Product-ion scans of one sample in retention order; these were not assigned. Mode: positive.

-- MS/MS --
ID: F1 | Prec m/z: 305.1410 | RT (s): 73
m/z (Th),height
102.0500,0.045
110.0310,0.106
122.0389,0.031
123.0409,0.239
124.0507,0.063
137.0607,0.052
148.9525,0.031
160.0578,0.040
163.0650,0.036
187.0486,0.032
235.0797,0.033
260.1436,0.031
303.1254,0.038
305.1412,1.000

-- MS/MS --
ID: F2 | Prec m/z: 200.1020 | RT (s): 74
m/z (Th),height
79.0066,0.079
81.0257,0.100
96.0384,0.314
99.0012,0.090
109.0258,0.081
118.9056,0.081
142.0313,0.135
152.0724,0.088
153.9212,0.097
156.0521,0.121
174.9509,0.185
176.9497,0.151
184.0517,0.088
200.1020,1.000

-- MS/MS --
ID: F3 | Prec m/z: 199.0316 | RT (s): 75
m/z (Th),height
90.9037,0.495
91.0112,0.591
95.0055,0.421
96.0363,1.000
97.0223,0.348
107.0472,0.358
108.0372,0.241
114.0522,0.386
126.9308,0.261
132.9222,0.498
150.9364,0.883
174.9434,0.330
176.9520,0.447
194.9640,0.487

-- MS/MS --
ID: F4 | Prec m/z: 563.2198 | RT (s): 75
m/z (Th),height
110.0316,0.427
123.0413,1.000
124.0490,0.800
167.0598,0.133
221.1156,0.183
249.1148,0.104
253.0904,0.270
263.0756,0.173
264.0836,0.177
265.0841,0.098
283.1047,0.268
307.0987,0.112
545.2097,0.116
563.2209,0.488

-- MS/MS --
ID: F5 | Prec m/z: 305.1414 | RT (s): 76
m/z (Th),height
110.0314,0.118
114.0533,0.033
122.0360,0.031
123.0419,0.226
123.0811,0.033
124.0486,0.111
126.0008,0.041
145.0678,0.030
162.0578,0.031
186.0728,0.026
243.0964,0.036
253.0901,0.047
259.1281,0.051
305.1407,1.000

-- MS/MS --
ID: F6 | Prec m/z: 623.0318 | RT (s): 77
m/z (Th),height
289.9274,0.057
331.9398,0.073
351.9485,0.056
393.9605,0.163
413.9681,0.100
415.9634,0.109
455.9801,0.138
475.9868,0.155
477.9844,0.321
540.0026,0.857
541.0046,0.101
558.0134,0.285
559.0173,0.047
623.0320,1.000

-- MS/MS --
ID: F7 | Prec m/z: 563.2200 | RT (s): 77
m/z (Th),height
110.0306,0.442
123.0414,0.643
124.0497,1.000
125.0529,0.182
167.0615,0.143
221.1191,0.144
253.0910,0.279
254.0982,0.143
263.0768,0.143
264.0850,0.216
265.0941,0.150
281.0892,0.188
545.2036,0.145
563.2182,0.255

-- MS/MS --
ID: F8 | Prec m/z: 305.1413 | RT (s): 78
m/z (Th),height
80.9994,0.028
110.0303,0.095
123.0404,0.248
124.0484,0.111
144.0130,0.035
151.0418,0.027
163.0678,0.028
176.0793,0.025
186.0748,0.038
235.0789,0.027
259.1024,0.029
261.1099,0.024
303.1597,0.042
305.1407,1.000

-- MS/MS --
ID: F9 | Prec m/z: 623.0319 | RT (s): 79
m/z (Th),height
331.9401,0.090
351.9477,0.054
353.9429,0.036
393.9608,0.157
413.9663,0.106
415.9640,0.100
455.9794,0.156
457.9768,0.040
475.9883,0.172
477.9830,0.343
540.0024,0.840
541.0046,0.096
558.0134,0.273
623.0318,1.000

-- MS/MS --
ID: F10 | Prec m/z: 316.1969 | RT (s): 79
m/z (Th),height
81.0235,0.140
84.0355,0.113
86.9992,0.055
102.0501,1.000
103.0517,0.064
110.0306,0.049
114.9998,0.122
123.0785,0.269
128.0696,0.202
132.0092,0.075
144.0126,0.053
149.0302,0.084
198.1220,0.052
316.1983,0.189

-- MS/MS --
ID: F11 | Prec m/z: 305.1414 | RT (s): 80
m/z (Th),height
110.0309,0.164
122.0326,0.039
123.0415,0.130
124.0496,0.138
130.0310,0.024
144.0174,0.022
162.0636,0.038
174.0566,0.026
175.0802,0.053
183.0501,0.023
195.0976,0.023
264.1276,0.028
303.1591,0.037
305.1408,1.000

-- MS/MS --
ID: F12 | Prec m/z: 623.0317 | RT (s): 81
m/z (Th),height
289.9255,0.044
331.9400,0.095
351.9466,0.069
393.9608,0.166
413.9679,0.102
415.9633,0.117
455.9805,0.150
457.9743,0.054
475.9879,0.182
477.9832,0.310
540.0023,0.867
541.0062,0.088
558.0139,0.264
623.0320,1.000

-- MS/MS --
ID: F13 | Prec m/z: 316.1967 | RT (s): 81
m/z (Th),height
81.0237,0.060
84.0350,0.084
95.0410,0.093
102.0501,1.000
103.0527,0.085
110.0299,0.050
114.9997,0.091
116.0323,0.054
123.0795,0.287
124.0832,0.069
132.0083,0.130
133.0117,0.054
149.0244,0.118
316.1978,0.173

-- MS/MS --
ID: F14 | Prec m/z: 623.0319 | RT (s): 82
m/z (Th),height
289.9254,0.076
331.9398,0.112
351.9465,0.073
393.9605,0.208
413.9684,0.117
415.9636,0.136
455.9806,0.188
457.9771,0.055
475.9876,0.223
477.9832,0.319
540.0029,0.939
541.0049,0.117
558.0142,0.326
623.0319,1.000

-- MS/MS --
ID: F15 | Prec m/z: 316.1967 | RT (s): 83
m/z (Th),height
81.0252,0.088
84.0354,0.051
102.0500,1.000
103.0539,0.073
114.9995,0.139
116.0331,0.046
123.0415,0.058
123.0793,0.474
128.0701,0.119
132.0092,0.121
144.0173,0.082
149.0277,0.123
198.1216,0.055
316.1956,0.207

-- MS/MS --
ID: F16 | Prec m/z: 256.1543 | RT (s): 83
m/z (Th),height
79.0081,0.069
89.0154,1.000
105.0276,0.094
107.0286,0.110
108.0386,0.089
109.0248,0.079
123.0422,0.104
123.0778,0.094
133.0509,0.192
134.0614,0.089
150.9352,0.078
205.0109,0.092
238.1247,0.069
254.1206,0.119

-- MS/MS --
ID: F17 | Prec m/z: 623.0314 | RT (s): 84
m/z (Th),height
289.9267,0.057
331.9401,0.102
351.9474,0.068
393.9604,0.200
413.9681,0.129
415.9638,0.120
455.9815,0.138
457.9763,0.045
475.9868,0.191
477.9840,0.306
540.0032,0.904
541.0059,0.107
558.0145,0.297
623.0321,1.000

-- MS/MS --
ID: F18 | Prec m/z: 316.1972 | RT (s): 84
m/z (Th),height
81.0241,0.144
84.0356,0.093
102.0500,1.000
103.0526,0.047
106.0251,0.052
110.0303,0.064
114.9991,0.224
123.0789,0.389
124.0830,0.060
128.0706,0.084
132.0082,0.118
149.0255,0.103
253.0913,0.050
316.1963,0.228

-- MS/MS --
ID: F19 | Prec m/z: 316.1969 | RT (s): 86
m/z (Th),height
81.0237,0.142
84.0350,0.074
87.0001,0.077
95.0435,0.057
102.0495,1.000
114.9994,0.162
116.0317,0.062
123.0444,0.073
123.0790,0.393
128.0699,0.099
132.0098,0.124
149.0272,0.075
198.1221,0.073
316.1949,0.200

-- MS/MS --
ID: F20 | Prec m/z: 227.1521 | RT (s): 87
m/z (Th),height
83.0026,0.084
83.0414,0.136
100.0698,1.000
103.0109,0.079
105.0292,0.078
107.0443,0.098
109.0578,0.087
111.0383,0.102
123.0433,0.084
131.0509,0.089
132.9235,0.074
135.0490,0.087
182.0900,0.075
209.1391,0.099

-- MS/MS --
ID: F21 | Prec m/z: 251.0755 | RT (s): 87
m/z (Th),height
95.0425,0.101
123.0436,0.089
179.0224,0.317
190.0936,0.076
192.0306,0.112
210.0442,1.000
212.0378,0.091
219.0432,0.101
220.0541,0.832
221.0582,0.108
231.0900,0.083
234.9298,0.083
249.1733,0.073
251.0737,0.625

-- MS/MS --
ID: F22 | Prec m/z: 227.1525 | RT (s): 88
m/z (Th),height
83.0405,0.098
95.0061,0.113
96.0020,0.067
100.0698,1.000
101.0724,0.065
109.0232,0.075
111.0048,0.074
121.0637,0.119
123.0440,0.088
129.0317,0.067
149.0258,0.081
164.0746,0.077
174.9569,0.117
209.1408,0.085

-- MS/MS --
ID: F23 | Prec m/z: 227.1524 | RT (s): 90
m/z (Th),height
83.0403,0.073
90.9033,0.048
97.0216,0.061
100.0704,1.000
107.0441,0.053
109.0610,0.078
116.0185,0.054
131.0493,0.071
148.0454,0.055
174.9535,0.107
182.1292,0.081
184.0850,0.051
185.0654,0.057
209.1414,0.121

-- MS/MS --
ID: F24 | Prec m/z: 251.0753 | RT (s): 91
m/z (Th),height
119.0469,0.064
145.0390,0.051
145.0640,0.057
162.0994,0.047
179.0209,0.475
180.0260,0.059
183.0310,0.111
192.0341,0.223
203.0254,0.060
204.9197,0.053
210.0434,1.000
220.0532,0.469
249.1740,0.052
251.0746,0.718

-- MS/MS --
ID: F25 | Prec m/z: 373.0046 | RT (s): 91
m/z (Th),height
123.0410,0.083
173.0642,0.109
175.0681,0.087
184.0580,0.130
186.0398,0.076
189.0842,0.077
200.0553,0.203
201.0613,0.120
202.0713,0.113
203.0698,0.116
217.0853,0.141
245.0795,0.214
327.9823,0.104
373.0040,1.000

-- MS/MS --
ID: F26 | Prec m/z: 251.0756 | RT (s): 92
m/z (Th),height
91.0112,0.107
152.0073,0.108
175.0547,0.094
179.0228,0.575
180.0311,0.066
183.0318,0.171
192.0296,0.166
203.0256,0.067
203.9121,0.111
210.0438,1.000
211.0491,0.065
219.0501,0.064
220.0538,0.532
251.0753,0.618

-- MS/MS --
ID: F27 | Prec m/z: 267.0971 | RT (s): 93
m/z (Th),height
82.0065,0.047
122.0338,0.281
123.0416,1.000
124.0437,0.063
174.0721,0.096
191.1015,0.043
220.0669,0.090
237.0943,0.064
265.0931,0.104

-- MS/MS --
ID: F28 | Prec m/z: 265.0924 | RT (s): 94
m/z (Th),height
80.9996,0.043
122.0332,0.213
123.0415,1.000
124.0459,0.074
174.0733,0.057
191.1017,0.049
220.0663,0.070
237.0938,0.038
265.0924,0.123

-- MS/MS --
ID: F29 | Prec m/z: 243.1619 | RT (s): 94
m/z (Th),height
81.0241,0.079
84.0358,0.136
95.0420,0.065
102.0497,1.000
103.0542,0.043
123.0412,0.034
123.0794,0.392
124.0828,0.055
128.0708,0.106
184.1427,0.051
240.8562,0.030

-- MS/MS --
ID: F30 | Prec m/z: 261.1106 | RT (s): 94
m/z (Th),height
80.9999,0.101
107.0424,0.062
109.0240,0.102
117.0302,0.089
122.0339,0.182
123.0415,0.769
128.9270,0.061
131.0487,0.082
153.0565,0.089
190.9760,0.061
191.0997,0.093
216.0831,0.057
217.1034,0.061
261.1113,1.000

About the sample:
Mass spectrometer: impact HD
Preparation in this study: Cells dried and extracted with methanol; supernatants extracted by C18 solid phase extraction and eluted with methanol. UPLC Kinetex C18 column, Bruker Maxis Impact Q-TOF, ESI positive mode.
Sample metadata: extract: methanol; C18 solid phase extraction; run type: medium control; material: culture supernatant (exometabolome)
Study: Pseudo-nitzschia multistriata
Keywords: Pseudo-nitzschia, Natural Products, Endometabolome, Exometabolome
